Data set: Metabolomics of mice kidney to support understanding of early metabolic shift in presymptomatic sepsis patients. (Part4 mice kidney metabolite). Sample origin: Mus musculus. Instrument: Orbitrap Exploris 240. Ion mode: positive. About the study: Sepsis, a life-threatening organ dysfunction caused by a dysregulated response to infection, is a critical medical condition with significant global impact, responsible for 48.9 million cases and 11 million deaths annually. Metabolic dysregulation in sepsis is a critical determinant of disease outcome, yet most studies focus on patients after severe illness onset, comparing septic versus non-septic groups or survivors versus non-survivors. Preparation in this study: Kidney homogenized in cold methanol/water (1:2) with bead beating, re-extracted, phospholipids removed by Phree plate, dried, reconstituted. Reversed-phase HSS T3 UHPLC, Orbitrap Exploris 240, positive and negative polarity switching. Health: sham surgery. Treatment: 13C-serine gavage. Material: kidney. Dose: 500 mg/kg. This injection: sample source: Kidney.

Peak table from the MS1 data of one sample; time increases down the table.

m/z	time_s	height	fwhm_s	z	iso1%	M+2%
782.514	434	1.2e6	3	-	-	-
199.094	434	1.2e6	3	-	-	-
782.813	434	1.1e6	3	-	-	-
103.039	434	1.0e6	3	-	-	-
177.112	434	1.0e6	3	-	-	-
869.349	434	5.6e5	3	-	-	-
777.940	434	5.0e5	3	-	-	-
869.236	434	3.7e5	3	3	188	-
848.875	434	3.7e5	4	-	-	-
869.794	434	3.6e5	3	-	-	-
584.330	434	3.6e5	3	-	-	-
741.554	434	2.7e5	3	-	-	-
155.047	435	1.1e6	3	-	-	-
354.179	435	8.4e5	3	-	-	-
356.254	435	4.5e5	3	-	-	-
689.393	435	4.4e5	7	-	-	-
101.060	435	3.5e5	6	-	-	-
613.429	436	1.2e6	3	-	-	-
392.255	436	5.4e5	3	-	-	-
863.460	436	4.5e5	5	-	-	-
733.589	436	2.6e5	3	-	-	-
88.021	436	9.2e5	3	-	-	-
179.107	436	7.2e5	5	-	-	-
843.982	436	5.8e5	3	-	-	-
163.060	436	5.2e5	3	-	-	-
843.733	436	4.8e5	4	2	81	-
181.071	436	4.8e5	3	-	-	-
863.214	436	4.7e5	4	-	-	-
675.388	436	4.1e5	3	-	-	-
775.430	436	3.7e5	3	3	135	-
93.070	436	3.6e5	3	-	-	-
690.974	436	2.9e5	3	-	-	-
863.972	436	2.3e5	3	-	-	-
532.327	437	1.2e6	3	3	83	-
225.043	437	8.0e5	3	-	-	-
769.331	437	8.0e5	2	-	-	-
854.808	437	7.3e5	2	-	-	-
189.112	437	6.9e5	2	-	-	-
151.112	437	6.5e5	4	-	-	-
203.128	437	6.2e5	3	-	-	-
171.102	437	6.1e5	3	-	-	-
797.988	437	5.5e5	3	-	-	-
133.101	437	5.1e5	3	-	-	-
223.130	437	5.0e5	3	-	-	-
769.428	437	4.5e5	3	-	-	-
202.144	437	4.0e5	3	-	-	-
675.186	437	3.8e5	3	-	-	-
123.117	437	3.7e5	11	-	-	-
183.102	437	3.6e5	21	-	-	-
747.430	437	3.0e5	3	-	-	-
169.122	437	2.8e5	6	-	-	-
125.096	437	1.9e5	3	-	-	-
626.867	438	7.2e5	3	2	69	-
819.267	438	6.3e5	4	-	-	-
714.918	438	3.8e5	3	-	-	-
769.530	438	3.3e5	4	-	-	-
799.268	438	3.1e5	3	-	-	-
854.695	438	3.0e5	3	-	-	-
685.229	438	2.7e5	4	-	-	-
210.110	438	1.9e5	5	-	-	-
776.198	438	5.0e5	6	-	-	-
819.377	438	4.1e5	5	-	-	-
776.360	438	3.1e5	3	-	-	-
867.522	438	2.9e5	4	-	-	-
213.149	438	2.6e5	5	-	-	-
185.115	439	5.9e5	3	-	-	-
776.307	439	5.4e5	5	-	-	-
819.433	439	5.4e5	8	-	-	-
804.458	439	5.1e5	3	-	-	-
804.210	439	4.4e5	3	-	-	-
452.241	439	3.9e5	3	-	-	-
195.138	439	3.5e5	5	-	-	-
799.430	439	3.4e5	4	-	-	-
737.443	439	2.8e5	4	-	-	-
130.159	439	1.8e5	3	-	-	-
172.133	440	1.5e6	4	-	-	-
101.096	440	1.5e6	3	-	-	-
155.107	440	8.0e5	6	-	-	-
443.323	440	7.3e5	3	-	-	-
195.099	440	5.2e5	4	-	-	-
83.085	440	5.2e5	4	-	-	-
173.117	440	4.9e5	5	-	-	-
819.322	440	4.7e5	6	-	-	-
819.213	440	4.7e5	4	-	-	-
776.414	440	3.9e5	5	-	-	-
109.101	440	3.6e5	13	-	-	-
154.123	440	3.4e5	3	-	-	-
358.270	440	1.7e6	5	1	20	-
380.252	440	5.9e5	4	-	-	-
730.003	441	4.3e5	3	-	-	-
198.149	442	1.1e6	3	-	-	-
177.127	442	6.8e5	3	-	-	-
89.071	443	1.3e6	3	-	-	-
853.815	443	5.7e5	3	3	123	-
758.599	443	4.5e5	4	-	-	-
186.149	443	4.1e5	5	-	-	-
737.388	443	2.9e5	5	-	-	-
207.159	444	1.3e6	3	-	-	-
183.138	444	1.0e6	3	-	-	-
222.146	444	9.3e5	3	-	-	-
201.149	444	6.4e5	3	-	-	-
165.127	444	6.0e5	3	-	-	-
761.733	444	5.5e5	5	-	-	-
236.907	444	2.0e5	10	-	-	-
104.963	444	2.0e5	13	-	-	-
265.070	444	1.7e6	3	-	-	-
95.085	444	9.3e5	3	-	-	-
225.043	444	5.4e5	3	-	-	-
747.180	444	4.9e5	5	-	-	-
113.096	444	4.0e5	3	-	-	-
903.510	445	6.5e5	3	-	-	-
828.946	446	1.6e6	3	2	71	-
829.196	446	1.5e6	3	-	-	-
663.559	446	1.4e6	3	-	-	-
663.759	446	7.6e5	3	-	-	-
856.821	446	5.4e5	5	-	-	-
722.809	446	3.4e5	3	-	-	-
170.117	446	2.6e5	3	-	-	-
350.181	446	1.8e6	3	-	-	-
812.458	446	1.2e6	3	2	80	-
829.695	446	6.2e5	8	-	-	-
625.674	446	5.3e5	3	-	-	-
728.806	447	1.8e6	3	-	-	-
814.941	447	1.4e6	3	-	-	-
651.954	447	1.4e6	4	-	-	-
910.255	447	1.2e6	2	-	-	-
778.294	447	1.1e6	3	-	-	-
728.205	447	1.0e6	3	-	-	-
652.354	447	8.7e5	4	-	-	-
875.331	447	6.7e5	3	-	-	-
372.286	447	6.6e5	3	-	-	-
607.340	448	1.0e6	3	-	-	-
784.447	448	5.7e5	6	-	-	-
748.221	448	7.3e5	5	-	-	-
781.820	449	1.6e6	3	-	-	-
963.043	450	1.8e6	3	-	-	-
651.685	450	1.7e6	3	-	-	-
551.172	450	1.6e6	3	-	-	-
550.885	450	1.6e6	3	-	-	-
551.028	450	1.5e6	3	-	-	-
71.412	450	1.5e6	3	-	-	-
71.393	450	1.4e6	3	-	-	-
775.833	450	1.4e6	3	-	-	-
646.529	450	1.3e6	3	-	-	-
651.852	450	1.3e6	3	-	-	-
781.619	450	1.2e6	3	-	-	-
71.430	450	1.2e6	3	-	-	-
775.031	450	1.0e6	4	-	-	-
782.218	450	9.3e5	4	-	-	-
646.028	450	9.2e5	3	-	-	-
767.836	450	6.4e5	3	-	-	-
825.666	450	3.7e5	5	-	-	-
167.107	450	3.3e5	10	-	-	-
203.086	450	4.9e5	29	-	-	-
293.196	452	4.6e5	3	-	-	-
158.027	454	1.3e6	3	-	-	-
212.164	454	1.3e6	5	-	-	-
236.072	454	1.2e6	3	-	-	-
109.065	454	5.6e5	3	-	-	-
743.825	456	1.6e6	3	-	-	-
743.625	456	1.4e6	3	-	-	-
619.855	456	1.4e6	3	-	-	-
743.424	456	1.4e6	3	-	-	-
619.688	456	1.3e6	3	3	89	-
347.170	456	1.0e6	3	-	-	-
878.555	456	9.8e5	3	-	-	-
744.023	456	8.0e5	3	-	-	-
878.651	456	1.5e6	3	-	-	-
878.750	456	1.5e6	3	-	-	-
798.776	456	1.5e6	3	-	-	-
799.048	456	1.4e6	3	-	-	-
799.141	456	1.3e6	3	-	-	-
798.684	456	1.1e6	3	-	-	-
207.138	456	7.8e5	2	-	-	-
878.451	456	6.3e5	3	2	157	-
203.128	457	1.1e6	3	-	-	-
225.110	457	6.8e5	3	-	-	-
238.179	457	4.3e5	5	-	-	-
217.143	457	3.0e5	5	-	-	-
170.117	457	2.5e5	11	-	-	-
181.122	458	9.0e5	3	-	-	-
483.806	458	4.3e5	3	-	-	-
505.317	458	7.8e5	3	-	-	-
820.453	459	1.8e6	2	-	-	-
683.880	459	1.3e6	3	-	-	-
819.651	459	1.2e6	4	-	-	-
381.254	459	1.0e6	3	-	-	-
683.211	460	1.3e6	3	-	-	-
205.143	460	1.2e6	3	-	-	-
241.141	460	6.8e5	3	-	-	-
381.298	460	3.1e5	7	-	-	-
353.266	460	2.3e5	6	-	-	-
311.183	460	2.3e5	3	-	-	-
257.222	460	1.2e6	3	-	-	-
337.116	460	7.1e5	3	-	-	-
144.138	460	6.3e5	3	-	-	-
315.134	460	6.0e5	3	-	-	-
186.149	460	5.8e5	3	-	-	-
169.122	460	2.9e5	6	-	-	-
201.149	460	2.9e5	6	-	-	-
